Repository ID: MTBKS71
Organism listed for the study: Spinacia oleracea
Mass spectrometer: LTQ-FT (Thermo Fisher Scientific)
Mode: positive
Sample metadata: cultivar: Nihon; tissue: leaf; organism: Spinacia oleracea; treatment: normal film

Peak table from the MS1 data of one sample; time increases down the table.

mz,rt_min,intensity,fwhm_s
368.577,12.57,8.4e3,23
338.254,12.57,8.1e3,12
614.293,12.60,2.4e4,15
691.081,12.60,2.3e4,21
346.055,12.60,2.1e4,8
552.866,12.60,2.0e4,17
173.129,12.60,1.8e4,10
394.909,12.60,1.4e4,8
1382.109,12.60,1.4e4,14
460.725,12.60,1.3e4,10
921.437,12.60,1.3e4,25
502.606,12.60,1.3e4,17
404.924,12.60,1.2e4,30
425.286,12.60,1.2e4,15
132.102,12.60,1.1e4,10
368.583,12.60,9.6e3,13
789.775,12.67,1.5e4,17
425.268,12.67,1.2e4,13
405.175,12.67,7.7e3,17
348.071,12.70,2.9e4,8
376.162,12.70,2.7e4,8
529.226,12.70,1.0e4,19
182.081,12.73,2.2e4,6
691.062,12.73,1.6e4,11
434.214,12.73,1.4e4,9
526.196,12.76,8.7e3,7
540.947,12.79,2.2e4,16
350.117,12.79,1.9e4,45
297.040,12.79,7.8e3,11
223.108,12.82,2.1e4,11
696.236,12.82,2.0e4,11
552.837,12.82,1.6e4,5
698.251,12.82,1.1e4,9
236.184,12.82,1.1e4,16
552.229,12.82,8.7e3,9
223.107,12.85,1.5e4,14
812.420,12.88,8.6e3,52
610.212,12.91,1.1e4,11
338.254,12.94,1.1e4,12
173.129,12.97,2.9e4,9
1382.048,12.97,2.9e4,12
502.588,12.97,2.4e4,12
1232.793,12.97,2.3e4,10
394.893,12.97,2.2e4,10
132.102,12.97,2.2e4,7
502.581,12.97,2.1e4,9
460.707,12.97,2.1e4,10
425.268,12.97,1.9e4,10
394.883,12.97,1.9e4,9
425.256,12.97,1.6e4,9
502.573,12.97,1.5e4,5
368.567,12.97,1.3e4,19
818.294,12.97,1.3e4,9
345.523,12.97,1.0e4,9
345.531,12.97,1.0e4,12
614.299,12.97,1.0e4,7
345.527,12.97,8.7e3,10
132.102,12.97,8.6e3,10
223.493,12.97,8.5e3,14
223.495,12.97,8.1e3,7
327.692,12.97,8.1e3,12
381.036,12.97,7.8e3,44
1105.652,13.00,2.8e4,12
460.699,13.00,2.0e4,5
368.560,13.00,1.4e4,7
380.301,13.00,1.3e4,12
691.015,13.00,1.0e4,12
789.740,13.00,9.8e3,9
364.066,13.00,9.7e3,12
394.896,13.03,2.1e4,10
425.272,13.03,1.9e4,14
134.052,13.03,1.9e4,6
460.712,13.03,1.5e4,12
368.570,13.03,1.3e4,12
345.535,13.03,8.2e3,14
614.280,13.05,2.7e4,12
789.781,13.05,2.3e4,16
552.852,13.05,2.3e4,7
502.594,13.05,1.7e4,10
921.407,13.05,1.5e4,18
394.902,13.05,1.2e4,14
558.985,13.05,1.1e4,16
614.292,13.08,1.5e4,5
691.076,13.08,1.5e4,5
789.798,13.08,1.3e4,5
552.861,13.08,1.3e4,13
921.425,13.08,9.7e3,13
502.603,13.08,8.6e3,20
394.907,13.08,8.6e3,15
1105.701,13.08,8.2e3,21
425.286,13.08,7.7e3,7
612.209,13.11,1.0e4,13
1139.656,13.17,1.7e4,347
328.160,13.24,8.1e3,9
552.863,13.27,1.1e4,25
309.998,13.27,8.5e3,19
541.281,13.30,1.1e4,34
464.082,13.30,8.6e3,9
410.160,13.33,2.1e4,8
691.047,13.33,1.4e4,25
614.263,13.33,1.4e4,53
552.840,13.33,1.1e4,61
1382.066,13.33,8.6e3,12
298.150,13.33,8.2e3,8
416.119,13.36,1.1e4,10
699.161,13.36,1.1e4,12
921.390,13.36,8.1e3,25
551.353,13.39,1.1e4,114
325.140,13.43,2.6e4,8
344.134,13.46,1.7e4,8
502.604,13.49,8.2e3,31
540.948,13.55,2.6e4,79
469.354,13.59,1.3e4,118
650.445,13.59,1.2e4,8
1382.035,13.59,8.9e3,35
552.851,13.62,1.2e4,8
394.888,13.65,9.3e3,37
394.880,13.65,8.1e3,23
394.171,13.65,7.7e3,14
538.128,13.68,2.9e4,10
350.117,13.68,1.9e4,43
789.745,13.68,1.1e4,25
691.035,13.72,1.4e4,37
614.252,13.72,1.3e4,16
807.394,13.72,9.2e3,16
460.691,13.72,8.1e3,14
425.254,13.72,7.9e3,16
240.145,13.72,7.7e3,12
240.146,13.75,1.6e4,12
385.171,13.75,1.5e4,10
551.854,13.75,7.7e3,79
541.282,13.78,1.0e4,22
447.993,13.78,8.8e3,28
549.101,13.78,8.3e3,20
614.242,13.82,1.2e4,14
552.823,13.82,1.1e4,16
502.568,13.82,8.0e3,20
1105.614,13.82,7.8e3,24
627.115,13.85,2.4e4,20
626.972,13.85,2.4e4,26
691.018,13.85,1.1e4,12
921.358,13.85,7.7e3,22
548.976,13.88,1.0e4,20
731.968,13.88,8.3e3,24
731.300,13.91,2.7e4,22
430.192,13.91,1.7e4,10
451.122,13.91,8.3e3,10
921.377,13.91,7.6e3,24
334.161,13.95,2.8e4,10
236.184,13.95,1.1e4,22
789.756,13.95,1.0e4,18
425.258,13.95,9.1e3,16
627.116,13.98,2.2e4,12
627.259,13.98,1.9e4,26
548.851,13.98,1.2e4,26
548.727,13.98,1.1e4,16
731.633,14.01,2.8e4,28
627.402,14.01,1.6e4,24
731.801,14.01,1.6e4,26
731.133,14.01,1.5e4,10
548.977,14.01,1.3e4,14
627.544,14.01,9.3e3,24
626.829,14.01,9.2e3,20
285.083,14.04,1.9e4,10
448.193,14.04,9.5e3,24
1268.793,14.14,1.0e4,8
614.274,14.18,1.4e4,24
691.058,14.18,1.4e4,14
552.849,14.18,1.1e4,14
789.775,14.18,1.0e4,26
1105.664,14.18,8.6e3,8
921.395,14.18,7.9e3,12
394.896,14.18,7.8e3,16
460.709,14.18,7.7e3,26
394.888,14.21,7.8e3,26
502.593,14.24,8.5e3,16
271.075,14.28,7.9e3,10
691.067,14.31,1.4e4,25
614.284,14.31,1.3e4,25
381.036,14.34,7.9e3,22
270.155,14.34,7.8e3,6
541.282,14.37,1.0e4,46
394.908,14.37,1.0e4,14
502.607,14.37,8.3e3,16
350.117,14.40,2.0e4,20
236.184,14.40,1.2e4,20
460.722,14.40,8.4e3,25
540.948,14.44,2.1e4,44
691.050,14.44,1.4e4,12
497.116,14.44,9.2e3,10
552.854,14.50,9.7e3,18
478.138,14.50,8.6e3,8
270.155,14.50,7.8e3,8
502.596,14.50,7.6e3,18
374.108,14.57,2.0e4,8
691.059,14.60,1.3e4,12
664.173,14.73,9.7e3,9
425.290,14.73,7.7e3,14
691.102,14.79,1.1e4,11
552.884,14.79,9.6e3,13
198.113,14.83,2.7e4,7
385.171,14.83,2.5e4,7
691.079,14.83,1.9e4,25
614.295,14.83,1.8e4,25
789.802,14.83,1.6e4,34
423.127,14.83,1.2e4,7
394.906,14.83,1.1e4,35
425.284,14.83,1.1e4,29
460.726,14.83,1.0e4,42
253.129,14.83,7.9e3,7
198.112,14.85,2.5e4,9
236.184,14.85,1.6e4,27
614.309,14.85,1.6e4,11
552.877,14.85,1.4e4,25
394.914,14.85,1.1e4,21
460.732,14.85,1.0e4,19
425.293,14.85,9.6e3,11
502.618,14.85,9.6e3,21
350.117,14.95,2.0e4,37
418.171,14.95,1.6e4,8
691.063,15.01,1.4e4,15
425.272,15.01,8.6e3,6
502.592,15.01,8.2e3,12
1105.675,15.01,8.0e3,13
690.033,15.05,2.3e4,6
460.194,15.11,2.1e4,5
552.867,15.11,1.4e4,39
422.160,15.11,1.2e4,9
921.430,15.11,1.2e4,36
394.909,15.11,1.1e4,13
425.286,15.11,1.0e4,11
502.611,15.11,9.9e3,9
368.584,15.11,7.7e3,11
614.308,15.14,2.2e4,13
394.917,15.14,1.5e4,11
236.184,15.14,1.2e4,9
414.285,15.14,8.8e3,7
1266.776,15.17,1.4e4,9
433.128,15.17,8.5e3,30
651.052,15.20,2.9e4,5
651.253,15.20,2.2e4,11
651.852,15.20,1.5e4,7
691.059,15.20,1.5e4,41
552.860,15.20,1.3e4,18
425.276,15.20,1.2e4,16
394.899,15.20,1.1e4,28
502.601,15.20,1.1e4,16
460.716,15.20,9.3e3,26
368.574,15.20,8.7e3,16
651.653,15.23,2.1e4,11
789.787,15.23,1.2e4,34
1105.672,15.23,9.8e3,30
812.418,15.23,9.3e3,70
502.595,15.23,8.2e3,32
614.275,15.29,1.4e4,38
236.184,15.32,1.5e4,36
541.282,15.32,1.2e4,25
551.352,15.32,1.1e4,25
691.029,15.38,1.1e4,9
614.248,15.38,1.1e4,7
636.846,15.45,1.0e4,8
637.046,15.48,2.3e4,8
637.246,15.48,1.5e4,8
456.163,15.48,1.1e4,8
637.445,15.48,1.1e4,8
637.645,15.48,8.4e3,8
614.265,15.51,1.4e4,27
691.046,15.51,1.4e4,15
552.842,15.51,1.2e4,34
394.888,15.51,9.1e3,15
308.001,15.51,7.8e3,26
502.584,15.54,8.8e3,12
552.848,15.67,1.1e4,14
789.773,15.67,1.1e4,38
394.894,15.67,8.8e3,40
516.231,15.67,8.1e3,14
502.590,15.67,7.9e3,19
614.275,15.70,1.4e4,14
921.403,15.70,7.6e3,21
729.210,15.77,3.0e4,10
746.237,15.77,2.0e4,10
711.199,15.77,2.0e4,10
612.230,15.77,1.5e4,8
691.071,15.83,1.4e4,16
552.860,15.87,1.2e4,27
1382.095,15.87,8.6e3,18
1105.691,15.87,8.4e3,18
691.083,15.93,1.4e4,18
614.298,15.93,1.2e4,18
552.869,15.93,1.0e4,21
789.806,15.93,9.7e3,12
541.282,15.93,9.2e3,25
308.001,15.93,8.4e3,16
408.690,15.96,1.1e4,8
350.117,16.00,2.0e4,99
730.799,16.00,1.1e4,8
394.908,16.00,7.9e3,18
730.548,16.00,7.7e3,10
249.206,16.03,7.7e3,54
1105.678,16.09,8.4e3,12
612.230,16.13,1.2e4,10
460.711,16.13,9.3e3,59
434.725,16.16,3.0e4,8
691.045,16.16,1.4e4,8
614.264,16.16,1.3e4,10
552.840,16.16,9.8e3,31
308.001,16.19,8.6e3,35
460.091,16.19,8.1e3,10
789.764,16.22,1.1e4,31
691.087,16.29,1.0e4,11
298.186,16.29,9.1e3,6
614.300,16.29,8.6e3,13
499.066,16.32,1.5e4,10
691.072,16.32,1.5e4,10
552.861,16.32,1.2e4,21
394.902,16.32,8.7e3,15
502.602,16.32,8.3e3,17
499.266,16.32,7.9e3,10
541.685,16.38,8.4e3,8
541.485,16.38,8.0e3,10
394.896,16.45,1.1e4,42
551.854,16.48,7.7e3,48
614.262,16.51,1.0e4,15
691.041,16.51,9.9e3,13
541.282,16.54,1.1e4,44
717.504,16.60,2.7e4,8
717.754,16.60,2.2e4,8
718.253,16.60,7.9e3,8
229.155,16.64,8.7e3,10
308.001,16.64,7.7e3,16
691.059,16.77,1.6e4,59
325.149,16.77,8.9e3,10
691.070,16.80,1.1e4,19
789.794,16.80,8.8e3,14
594.242,16.86,1.4e4,7
425.271,16.86,8.5e3,9
614.274,16.89,1.6e4,15
552.851,16.89,1.3e4,28
789.776,16.89,1.3e4,30
1105.676,16.89,1.0e4,38
502.591,16.89,1.0e4,40
921.402,16.89,9.5e3,7
609.065,16.92,8.7e3,9
336.817,16.95,2.6e4,11
614.255,16.95,1.6e4,13
691.031,16.95,1.6e4,15
789.748,16.95,1.3e4,13
552.830,16.95,1.3e4,22
394.881,16.95,8.7e3,22
381.036,16.95,7.8e3,42
393.586,16.95,7.6e3,11
691.019,16.98,1.8e4,11
614.242,16.98,1.7e4,9
786.166,16.98,1.6e4,11
425.251,16.98,1.1e4,15
460.685,16.98,9.4e3,11
460.091,17.01,3.0e4,9
236.184,17.01,1.9e4,24
699.744,17.01,1.2e4,7
805.856,17.01,8.3e3,11
509.174,17.01,8.3e3,11
255.091,17.04,2.7e4,11
552.858,17.07,1.1e4,44
425.277,17.07,8.8e3,10
249.206,17.07,7.9e3,28
394.900,17.07,7.9e3,17
802.688,17.11,1.3e4,8
1105.675,17.11,9.3e3,11
803.022,17.11,9.3e3,10
1382.080,17.11,8.9e3,12
921.406,17.11,8.7e3,17
308.001,17.11,8.7e3,34
552.849,17.14,1.0e4,15
394.894,17.17,9.4e3,17
541.282,17.17,8.5e3,55
425.271,17.17,8.2e3,13
551.353,17.20,1.2e4,112
691.041,17.20,9.4e3,8
385.186,17.24,2.8e4,8
236.184,17.27,1.6e4,22
509.174,17.27,1.6e4,6
266.233,17.30,7.9e3,24
819.220,17.33,2.0e4,6
614.289,17.33,1.7e4,13
460.721,17.33,1.1e4,22
551.854,17.33,7.8e3,57
691.071,17.36,1.7e4,15
552.863,17.36,1.6e4,24
789.795,17.36,1.3e4,15
502.605,17.36,1.1e4,31
394.905,17.36,9.7e3,17
614.303,17.40,1.5e4,11
552.878,17.40,1.2e4,25
502.614,17.40,9.9e3,11
350.117,17.43,2.4e4,55
447.190,17.43,2.4e4,7
656.744,17.43,2.2e4,14
547.455,17.43,2.1e4,9
656.945,17.43,2.0e4,10
656.544,17.43,2.0e4,9
